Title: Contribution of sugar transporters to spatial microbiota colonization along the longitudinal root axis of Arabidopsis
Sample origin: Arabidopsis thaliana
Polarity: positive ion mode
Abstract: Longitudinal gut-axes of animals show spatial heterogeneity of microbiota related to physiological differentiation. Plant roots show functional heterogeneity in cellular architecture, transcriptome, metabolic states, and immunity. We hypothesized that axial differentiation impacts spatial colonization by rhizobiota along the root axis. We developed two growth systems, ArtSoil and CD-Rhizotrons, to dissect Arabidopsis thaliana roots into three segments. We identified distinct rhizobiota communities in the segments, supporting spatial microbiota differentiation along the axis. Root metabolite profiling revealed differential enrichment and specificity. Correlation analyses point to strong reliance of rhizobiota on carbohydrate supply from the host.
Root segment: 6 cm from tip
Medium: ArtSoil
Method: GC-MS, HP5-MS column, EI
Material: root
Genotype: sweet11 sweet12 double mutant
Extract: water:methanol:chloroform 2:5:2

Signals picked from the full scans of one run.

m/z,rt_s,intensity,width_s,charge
205.1,427,8.9e4,2,1
163.0,427,3.5e4,2,-
155.0,428,3.2e4,2,1
355.1,429,2.0e4,1,1
267.0,429,1.5e4,2,1
142.1,429,1.8e4,2,-
71.1,432,1.1e4,2,-
86.1,436,2.0e4,1,1
187.1,443,1.1e4,1,-
165.0,447,1.1e4,2,1
180.1,447,3.4e4,2,1
281.0,451,1.6e5,2,1
73.1,451,6.7e4,2,-
369.1,451,6.0e4,2,1
207.0,451,2.0e4,2,1
265.0,451,1.7e4,2,1
249.0,451,1.1e4,2,1
241.0,453,8.3e4,2,1
163.0,453,1.2e4,2,1
102.1,460,2.0e4,2,-
103.0,460,1.3e4,2,-
132.1,460,4.5e5,1,1
73.1,460,2.8e5,2,1
89.0,460,5.7e4,1,1
211.0,461,2.4e4,1,1
126.0,463,1.2e4,2,-
228.1,475,2.3e5,1,1
73.1,475,1.6e5,2,1
184.0,475,1.0e5,1,1
134.0,475,7.0e4,2,1
110.0,475,5.9e4,1,1
77.0,475,4.7e4,2,-
285.1,475,1.1e4,1,1
281.0,478,3.7e4,1,1
369.1,478,1.3e4,1,1
156.0,478,1.1e4,2,1
144.1,479,2.2e5,1,1
73.1,479,7.5e4,2,-
218.1,479,5.1e4,2,1
281.0,490,1.0e5,2,1
